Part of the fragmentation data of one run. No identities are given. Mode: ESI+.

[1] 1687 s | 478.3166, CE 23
productMz = np.array([51.8985, 52.9643, 54.9676, 182.8688, 202.0774, 203.0829, 228.9576, 228.9700, 379.4289])
int = np.array([16, 21, 18, 18, 100, 23, 21, 41, 21])

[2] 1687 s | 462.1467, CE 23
productMz = np.array([75.9033, 104.1319, 169.8769, 180.0786, 202.0780, 259.0097, 278.1883])
int = np.array([15, 15, 17, 15, 100, 16, 15])

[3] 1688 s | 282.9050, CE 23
productMz = np.array([87.8686, 202.0776, 232.9169])
int = np.array([17, 100, 18])

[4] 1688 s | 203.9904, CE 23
productMz = np.array([48.0631, 130.8388, 202.0771, 203.9906])
int = np.array([17, 19, 100, 85])

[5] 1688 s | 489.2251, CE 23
productMz = np.array([79.9428, 98.0372, 202.0778, 228.9700, 243.8002, 489.2251])
int = np.array([5, 6, 34, 6, 5, 100])

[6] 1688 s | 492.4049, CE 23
productMz = np.array([59.9333, 97.9747, 202.0775, 203.9543, 269.7874, 329.9161, 423.9825, 447.4821, 480.5369])
int = np.array([22, 26, 100, 32, 23, 26, 26, 24, 23])

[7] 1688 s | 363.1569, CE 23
productMz = np.array([78.0263, 81.0651, 140.1118, 195.8484, 202.0780, 243.2073, 306.8629, 363.1559])
int = np.array([12, 11, 16, 13, 89, 13, 15, 100])

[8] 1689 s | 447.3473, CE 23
productMz = np.array([51.0322, 65.0669, 181.2010, 246.1272, 248.7990, 303.9169, 384.7273, 429.1471, 436.9908])
int = np.array([32, 28, 30, 26, 31, 31, 28, 100, 27])

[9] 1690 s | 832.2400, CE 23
productMz = np.array([92.0989, 93.1007, 114.9270, 125.9592, 127.0132, 228.9606, 228.9726, 239.0947, 276.1884, 281.0522, 299.0618, 345.1122, 355.0703, 415.0378, 429.0893, 568.7574, 580.0083, 603.0755, 732.5939, 764.5045])
int = np.array([8, 8, 8, 8, 9, 10, 10, 15, 9, 11, 26, 11, 100, 14, 14, 11, 10, 10, 9, 8])

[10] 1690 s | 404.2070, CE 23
productMz = np.array([62.5688, 71.2130, 94.2603, 102.0409, 149.3298, 290.9813, 307.1575])
int = np.array([90, 100, 96, 78, 80, 93, 77])

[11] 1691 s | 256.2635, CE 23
productMz = np.array([256.2633])
int = np.array([100])

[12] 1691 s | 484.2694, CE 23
productMz = np.array([89.8642, 122.0730, 169.9309, 228.9713, 342.7508, 454.0842, 484.2760])
int = np.array([46, 40, 43, 65, 43, 44, 100])

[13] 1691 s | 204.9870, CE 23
productMz = np.array([85.0598, 88.9784, 204.9869])
int = np.array([13, 22, 100])

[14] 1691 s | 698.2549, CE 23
productMz = np.array([88.9782, 105.0999, 164.9203, 345.1237, 377.1392, 517.4086])
int = np.array([100, 57, 73, 68, 66, 62])

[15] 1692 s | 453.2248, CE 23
productMz = np.array([102.0075, 388.9906, 430.7452, 453.2249])
int = np.array([35, 36, 43, 100])

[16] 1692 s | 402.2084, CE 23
productMz = np.array([86.9800, 93.0825, 105.1044, 164.2146, 199.1698, 224.9608, 309.2087, 324.7303, 333.7289])
int = np.array([100, 99, 83, 80, 86, 86, 96, 100, 79])

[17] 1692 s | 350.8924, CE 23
productMz = np.array([90.9765, 198.9988, 297.1729, 325.7275])
int = np.array([91, 92, 100, 88])

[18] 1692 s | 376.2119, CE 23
productMz = np.array([88.9782, 104.9216, 161.9976, 228.9661, 327.0448])
int = np.array([62, 54, 68, 100, 62])

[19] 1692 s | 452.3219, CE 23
productMz = np.array([88.0493, 195.8533, 284.0144, 434.8822])
int = np.array([93, 99, 100, 92])

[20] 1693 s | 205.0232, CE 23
productMz = np.array([80.9627, 88.9781, 112.9880, 205.0232])
int = np.array([10, 12, 9, 100])

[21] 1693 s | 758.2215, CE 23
productMz = np.array([80.9476, 149.0452, 167.0557, 221.0846, 225.0430, 228.9644, 239.0953, 281.0504, 295.1042, 299.0616, 320.2768, 341.0176, 355.0700, 359.0297, 415.0375, 429.0884, 465.5346, 480.8342, 503.1074, 510.2037, 725.9539, 758.2241])
int = np.array([6, 9, 7, 20, 12, 6, 20, 41, 9, 100, 5, 11, 45, 40, 44, 67, 6, 5, 64, 5, 5, 6])

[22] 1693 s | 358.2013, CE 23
productMz = np.array([64.0883, 107.0484, 123.9408, 202.0894, 228.9635, 358.2013])
int = np.array([47, 54, 62, 100, 91, 86])

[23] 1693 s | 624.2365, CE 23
productMz = np.array([68.0713, 84.9221, 202.0893, 507.3001, 507.5615, 514.0079])
int = np.array([55, 56, 100, 56, 52, 57])

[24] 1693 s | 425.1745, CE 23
productMz = np.array([117.8515, 125.0922, 179.8585, 198.1640, 228.9623, 273.2800, 334.1720, 425.1749])
int = np.array([28, 24, 28, 25, 31, 28, 25, 100])

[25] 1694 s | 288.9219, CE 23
productMz = np.array([135.8996, 220.9345])
int = np.array([95, 100])

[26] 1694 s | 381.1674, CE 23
productMz = np.array([61.0213, 112.8518, 143.8936, 169.9668, 300.6973, 381.1671])
int = np.array([6, 6, 6, 6, 6, 100])

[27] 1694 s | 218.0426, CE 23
productMz = np.array([58.9978, 103.8662, 205.9166, 218.0423])
int = np.array([17, 18, 17, 100])

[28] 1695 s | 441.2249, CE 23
productMz = np.array([166.9117, 249.9388, 320.7757, 344.0570, 350.6742, 387.4267, 441.2242])
int = np.array([4, 4, 5, 4, 4, 4, 100])

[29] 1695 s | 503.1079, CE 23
productMz = np.array([65.0382, 81.9272, 107.8749, 139.8602, 228.9665, 281.0517, 299.0616, 415.0380])
int = np.array([28, 32, 27, 27, 59, 28, 80, 100])

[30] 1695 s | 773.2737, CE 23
productMz = np.array([88.9783, 131.8940, 203.1213, 213.0250, 228.9685, 697.8414])
int = np.array([75, 68, 74, 63, 100, 80])

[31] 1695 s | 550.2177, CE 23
productMz = np.array([62.0244, 71.9740, 126.0545, 187.1010, 192.2196, 202.0894])
int = np.array([60, 66, 61, 64, 73, 100])

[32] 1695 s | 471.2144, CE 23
productMz = np.array([51.0641, 102.8718, 158.0449, 471.2144])
int = np.array([26, 28, 33, 100])

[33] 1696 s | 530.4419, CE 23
productMz = np.array([118.9340, 129.0886, 228.9711, 230.8716, 445.0714, 476.4066])
int = np.array([60, 67, 94, 85, 100, 75])

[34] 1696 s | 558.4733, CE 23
productMz = np.array([124.1592, 145.0768, 233.0655, 344.0985])
int = np.array([93, 92, 100, 100])

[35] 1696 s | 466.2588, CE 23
productMz = np.array([54.0976, 73.5766, 87.2690, 141.5474, 146.5535, 201.5940, 202.0895, 211.1351])
int = np.array([48, 58, 58, 50, 48, 48, 100, 49])

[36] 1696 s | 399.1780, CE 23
productMz = np.array([65.0098, 81.0489, 140.0910, 264.8860, 272.1759, 309.7173, 399.1775])
int = np.array([2, 2, 2, 2, 2, 2, 100])

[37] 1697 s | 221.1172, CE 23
productMz = np.array([89.0155, 90.9766, 131.8395, 202.0660, 221.1170])
int = np.array([8, 19, 9, 19, 100])

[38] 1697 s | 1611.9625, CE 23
productMz = np.array([167.5672, 208.7738, 211.3626, 273.3715, 411.3091, 634.1711, 634.2418, 763.5639, 1200.4618, 1370.8186, 1374.6726])
int = np.array([84, 75, 79, 79, 70, 75, 85, 89, 87, 100, 89])

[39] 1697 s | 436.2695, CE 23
productMz = np.array([59.0137, 88.9781, 202.0895, 263.0864, 289.2628, 313.9485, 371.8829, 401.2325])
int = np.array([46, 72, 100, 45, 50, 41, 50, 50])

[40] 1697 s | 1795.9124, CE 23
productMz = np.array([190.4410, 207.0656, 410.4342, 424.7080, 454.4662, 581.8752, 591.4055, 669.4608, 1045.3329, 1488.4325])
int = np.array([80, 78, 69, 90, 74, 100, 86, 68, 76, 88])

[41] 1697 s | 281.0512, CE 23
productMz = np.array([60.9291, 88.9783, 112.0489, 281.0525])
int = np.array([43, 44, 42, 100])

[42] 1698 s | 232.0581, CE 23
productMz = np.array([51.9772, 77.0398, 128.1545, 188.8591, 199.0257, 202.0894, 232.0583])
int = np.array([13, 15, 12, 15, 12, 25, 100])

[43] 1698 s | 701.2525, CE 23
productMz = np.array([100.1076, 195.8246, 249.1075, 254.8778, 339.2271, 341.3114, 517.9810, 561.6603])
int = np.array([88, 93, 88, 82, 85, 100, 91, 77])

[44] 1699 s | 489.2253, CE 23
productMz = np.array([61.9493, 116.9388, 228.9689, 263.3142, 398.7156, 481.6702, 489.2247])
int = np.array([6, 7, 13, 7, 7, 7, 100])

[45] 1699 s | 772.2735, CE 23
productMz = np.array([88.9783, 91.0654, 102.9419, 160.0481, 271.9663, 383.8581, 631.5234, 753.9812])
int = np.array([100, 90, 92, 99, 87, 82, 83, 91])

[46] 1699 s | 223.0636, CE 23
productMz = np.array([102.0543, 138.8616, 207.0323, 220.8052, 223.0632])
int = np.array([28, 25, 31, 26, 100])

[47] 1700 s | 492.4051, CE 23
productMz = np.array([88.9782, 90.0910, 106.1237, 147.0328, 202.0895, 204.8234, 233.9827, 345.1694, 460.9924])
int = np.array([49, 45, 46, 45, 100, 49, 43, 51, 47])

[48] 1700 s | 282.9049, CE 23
productMz = np.array([67.0806, 126.0647, 172.9101, 232.2350])
int = np.array([100, 92, 95, 100])

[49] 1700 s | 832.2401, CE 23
productMz = np.array([105.0177, 158.8362, 199.8377, 202.0892, 221.0845, 228.9691, 239.0946, 281.0515, 299.0627, 355.0696, 429.0893, 503.1079, 562.3961])
int = np.array([13, 10, 10, 22, 10, 15, 18, 19, 30, 100, 19, 11, 10])

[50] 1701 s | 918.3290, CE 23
productMz = np.array([135.8455, 525.1957])
int = np.array([99, 100])

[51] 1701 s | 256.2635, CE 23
productMz = np.array([200.1044, 256.2635])
int = np.array([1, 100])

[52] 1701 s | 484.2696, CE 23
productMz = np.array([57.9725, 60.8954, 150.1943, 228.9676, 267.7924, 300.0703, 318.9911, 382.7897, 484.2757])
int = np.array([34, 39, 38, 100, 36, 40, 36, 38, 94])

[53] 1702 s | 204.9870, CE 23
productMz = np.array([55.0818, 60.0085, 88.9782, 142.0132, 161.1025, 202.0778, 204.9867])
int = np.array([11, 11, 30, 12, 11, 80, 100])

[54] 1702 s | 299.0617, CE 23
productMz = np.array([57.1946, 61.8139, 72.7880, 74.4848, 75.6678, 78.8256, 143.4552, 149.0530, 202.0775])
int = np.array([13, 15, 15, 13, 16, 16, 15, 15, 100])

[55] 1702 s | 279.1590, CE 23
productMz = np.array([61.7120, 62.2795, 68.4636, 72.4523, 73.6449, 98.2470, 150.6497, 202.0775, 254.8126])
int = np.array([12, 14, 15, 13, 12, 12, 12, 100, 15])

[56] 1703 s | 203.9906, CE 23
productMz = np.array([88.9782, 105.9152, 164.1907, 202.0776, 203.9903])
int = np.array([16, 14, 15, 77, 100])

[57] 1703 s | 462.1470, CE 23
productMz = np.array([70.9674, 114.0896, 199.9458, 202.0780, 256.1560, 296.3063, 334.9511, 409.0796])
int = np.array([27, 25, 25, 100, 26, 30, 27, 28])

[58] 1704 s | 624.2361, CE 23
productMz = np.array([124.9988, 202.0778, 236.2903, 266.9633, 309.8177, 310.2478, 462.0100, 528.1618])
int = np.array([26, 100, 22, 28, 28, 25, 26, 31])

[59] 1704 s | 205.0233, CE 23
productMz = np.array([88.9783, 103.0734, 142.8209, 205.0232])
int = np.array([7, 7, 7, 100])

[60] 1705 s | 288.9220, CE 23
productMz = np.array([72.6834, 108.6132, 222.3409])
int = np.array([99, 99, 100])

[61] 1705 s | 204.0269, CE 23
productMz = np.array([78.0819, 83.9782, 88.9784, 95.0277, 154.1129, 197.0397, 204.0269])
int = np.array([13, 13, 15, 12, 11, 13, 100])

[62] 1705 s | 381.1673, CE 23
productMz = np.array([79.0800, 88.9780, 299.8980, 381.1673])
int = np.array([4, 6, 5, 100])

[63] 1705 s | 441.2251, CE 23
productMz = np.array([81.1107, 100.0880, 105.0547, 217.8654, 350.7148, 441.2244])
int = np.array([4, 4, 4, 4, 4, 100])

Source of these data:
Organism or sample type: Homo sapiens
Mass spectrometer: Thermo Orbitrap Exploris 240
Sample: material: cultured fibroblast cells; treatment: mock infection; strain: HFF-hTERT fibroblasts; time: 72 hours post infection; sample source: Primary human fibroblast cells (HFF)
Study: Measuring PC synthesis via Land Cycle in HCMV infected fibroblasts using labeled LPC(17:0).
